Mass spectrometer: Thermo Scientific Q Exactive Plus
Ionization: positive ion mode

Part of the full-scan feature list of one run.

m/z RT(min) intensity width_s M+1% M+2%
355.731 8.05 4.4e5 4 29 -
399.739 8.07 3.8e6 9 38 -
343.139 8.07 3.2e6 4 18 -
388.197 8.07 2.7e6 4 18 3
365.121 8.07 2.2e6 4 18 -
391.225 8.07 2.1e6 6 37 -
237.076 8.07 1.5e6 3 12 -
422.268 8.07 8.2e5 10 40 -
828.516 8.10 3.7e6 4 42 13
437.291 8.10 3.0e6 3 39 -
425.753 8.10 5.9e5 4 48 -
428.777 8.10 4.9e5 3 47 -
243.088 8.11 1.4e6 4 13 -
415.242 8.11 1.1e6 10 43 -
356.255 8.13 9.1e5 4 21 -
636.380 8.14 3.6e6 4 30 7
404.233 8.14 1.4e6 3 39 -
475.299 8.14 9.7e5 9 47 -
842.496 8.14 5.8e5 9 38 -
412.746 8.14 5.7e5 4 - -
619.354 8.14 5.5e5 4 29 -
426.206 8.19 6.2e5 4 - -
149.060 8.22 1.7e6 4 9 -
386.257 8.22 8.7e5 4 33 -
295.097 8.22 7.4e5 4 18 -
377.744 8.22 4.4e5 4 41 -
413.238 8.23 2.1e6 5 37 -
444.281 8.23 7.0e5 9 40 -
119.049 8.23 5.6e5 4 - -
872.543 8.24 2.6e6 4 40 14
459.304 8.24 2.5e6 4 42 -
118.086 8.24 2.0e6 25 - -
447.766 8.24 6.4e5 4 37 -
497.312 8.26 9.1e5 10 48 -
437.255 8.27 1.2e6 10 44 -
337.176 8.27 4.8e5 3 - -
339.192 8.28 1.9e6 5 17 -
426.246 8.28 1.2e6 5 44 -
434.760 8.28 4.7e5 4 - -
428.742 8.30 4.3e5 10 38 -
680.407 8.32 2.4e6 4 34 8
229.144 8.34 7.3e5 4 11 -
340.707 8.34 7.0e5 8 34 -
318.197 8.34 4.8e5 4 34 -
435.251 8.35 2.0e6 6 43 -
443.765 8.36 3.7e6 8 44 -
408.270 8.36 9.4e5 4 41 -
611.344 8.36 8.0e5 5 38 -
206.081 8.36 5.5e5 5 - -
518.354 8.36 4.4e5 7 19 -
466.294 8.38 7.2e5 9 41 -
399.757 8.38 5.6e5 4 35 -
387.165 8.39 2.9e6 5 20 -
432.223 8.39 2.3e6 6 21 4
481.317 8.39 2.2e6 4 49 -
916.569 8.39 2.1e6 4 48 15
409.147 8.39 1.7e6 5 19 -
345.097 8.39 1.5e6 3 20 -
519.325 8.39 9.3e5 9 52 -
469.779 8.39 7.6e5 3 45 -
237.076 8.39 6.5e5 3 12 -
348.144 8.39 4.9e5 3 - -
472.804 8.39 4.9e5 3 - -
349.220 8.40 1.0e6 8 36 -
459.268 8.42 1.2e6 10 46 -
448.259 8.43 1.1e6 4 45 -
182.081 8.46 9.9e5 4 - -
164.071 8.46 5.8e5 4 - -
400.291 8.47 4.4e5 8 - -
314.160 8.47 4.4e5 10 - -
488.307 8.48 5.1e5 9 39 -
371.234 8.50 3.3e6 4 32 -
98.984 8.50 2.4e6 3 - -
305.186 8.50 2.2e6 13 18 3
323.197 8.50 1.9e6 13 17 -
457.265 8.51 1.9e6 6 42 -
724.433 8.51 1.7e6 4 37 10
362.720 8.51 1.7e6 4 28 -
430.283 8.51 8.7e5 5 39 -
340.210 8.51 7.7e5 4 29 -
491.792 8.51 5.4e5 4 52 -
421.770 8.51 4.4e5 5 56 -
503.330 8.52 1.5e6 4 59 -
960.595 8.52 1.0e6 5 53 21
218.212 8.54 3.7e6 3 13 -
313.107 8.54 1.5e6 4 22 -
541.338 8.54 7.6e5 10 59 -
637.323 8.55 1.4e6 4 35 -
481.281 8.55 1.3e6 10 51 -
118.086 8.56 1.8e6 189 - -
470.272 8.56 9.2e5 4 53 -
174.185 8.56 7.3e5 3 - -
478.786 8.56 4.8e5 4 - -
88.076 8.58 2.2e6 11 - -
472.768 8.58 4.9e5 8 44 -
127.016 8.59 3.3e6 5 - -
228.136 8.59 2.0e6 5 7 -
205.060 8.59 7.8e5 4 - -
200.128 8.59 5.4e5 6 10 -
365.149 8.59 4.5e5 3 - -
98.512 8.60 2.2e6 392 - -
182.081 8.60 1.0e6 4 - -
164.071 8.60 6.0e5 4 - -
113.964 8.62 1.2e6 344 - -
339.192 8.62 9.8e5 4 20 -
487.791 8.63 3.8e6 7 46 -
88.076 8.63 2.1e6 5 - -
479.278 8.63 2.0e6 6 51 -
510.320 8.63 5.1e5 9 61 -
431.192 8.64 1.9e6 5 22 5
525.343 8.64 1.5e6 4 57 -
476.249 8.64 1.4e6 6 22 4
1004.621 8.64 1.4e6 4 49 18
307.166 8.64 7.3e5 4 19 -
513.805 8.64 6.1e5 4 46 -
453.173 8.64 5.9e5 6 25 -
443.783 8.64 5.6e5 4 41 -
237.075 8.64 4.7e5 4 - -
452.296 8.66 8.6e5 4 41 -
563.351 8.66 7.1e5 10 60 -
384.733 8.67 2.1e6 4 35 -
768.459 8.67 1.1e6 4 37 9
362.222 8.67 7.2e5 4 - -
376.220 8.67 5.6e5 4 26 -
503.294 8.68 1.3e6 10 48 -
492.285 8.68 9.5e5 4 49 -
408.165 8.68 9.2e5 4 22 -
373.128 8.68 5.4e5 4 - -
237.185 8.70 1.1e6 3 17 -
462.197 8.72 4.5e5 14 20 -
509.804 8.75 3.3e6 7 53 -
319.165 8.75 1.8e6 4 20 -
501.290 8.75 1.7e6 6 51 -
547.356 8.75 1.3e6 4 56 -
307.165 8.75 8.1e5 4 - -
585.364 8.75 6.6e5 9 47 -
535.818 8.75 4.7e5 4 63 -
532.334 8.75 4.4e5 7 64 -
1048.647 8.76 1.3e6 4 49 20
474.309 8.78 8.6e5 4 47 -
465.796 8.78 4.5e5 4 42 -
309.227 8.79 3.3e6 11 16 2
326.254 8.79 1.0e6 11 16 -
400.236 8.79 5.7e5 9 38 -
525.307 8.80 1.2e6 10 47 -
514.298 8.80 7.8e5 4 48 -
448.342 8.80 4.4e5 3 - -
406.746 8.82 2.0e6 4 45 -
812.485 8.82 6.7e5 4 38 -
384.236 8.82 5.9e5 3 - -
398.233 8.82 5.8e5 4 39 -
470.265 8.84 7.5e5 3 30 -
531.817 8.87 3.1e6 6 51 -
523.304 8.87 1.8e6 5 57 -
408.165 8.87 1.7e6 4 22 -
475.218 8.87 1.6e6 4 25 5
569.371 8.87 9.5e5 4 56 -
484.302 8.87 9.2e5 6 22 -
520.275 8.87 9.1e5 6 - -
1092.673 8.87 5.6e5 3 57 24
607.377 8.87 5.3e5 8 59 -
373.128 8.87 4.9e5 4 - -
391.139 8.87 4.9e5 4 26 -
557.831 8.87 4.5e5 4 54 -
496.322 8.90 7.4e5 4 62 -
202.144 8.90 4.4e5 6 - -
455.265 8.91 9.3e5 4 26 -
536.312 8.91 7.3e5 4 42 -
547.320 8.94 1.3e6 9 47 -
281.102 8.94 1.1e6 4 16 -
262.165 8.94 6.7e5 4 - -
506.223 8.94 6.2e5 12 22 -
324.238 8.94 6.1e5 9 18 -
227.128 8.94 6.0e5 4 - -
437.290 8.94 5.5e5 3 33 -
303.171 8.94 5.2e5 6 25 -
611.344 8.95 1.7e6 6 35 9
422.249 8.95 7.7e5 8 37 -
428.759 8.96 2.6e6 4 45 -
545.316 8.96 1.6e6 5 53 -
379.572 8.96 1.4e6 4 58 -
285.133 8.96 1.0e6 7 18 -
249.112 8.96 9.7e5 6 13 -
591.384 8.96 8.3e5 3 65 -
420.246 8.96 7.4e5 4 44 -
385.247 8.96 6.5e5 4 51 -
856.511 8.96 6.2e5 3 44 -
579.845 8.96 4.4e5 4 59 -
553.830 8.98 2.7e6 6 50 -
390.923 8.98 1.3e6 4 54 -
373.896 8.98 1.1e6 4 51 -
1136.700 8.98 7.7e5 4 58 22
518.335 9.01 6.4e5 4 48 -
558.325 9.02 5.8e5 4 57 -
319.166 9.03 2.3e6 4 17 -
569.333 9.03 1.1e6 9 22 -
459.303 9.06 5.5e5 3 44 -
500.239 9.06 5.4e5 5 27 -
564.302 9.06 5.3e5 5 35 -
1180.726 9.06 4.9e5 4 58 -
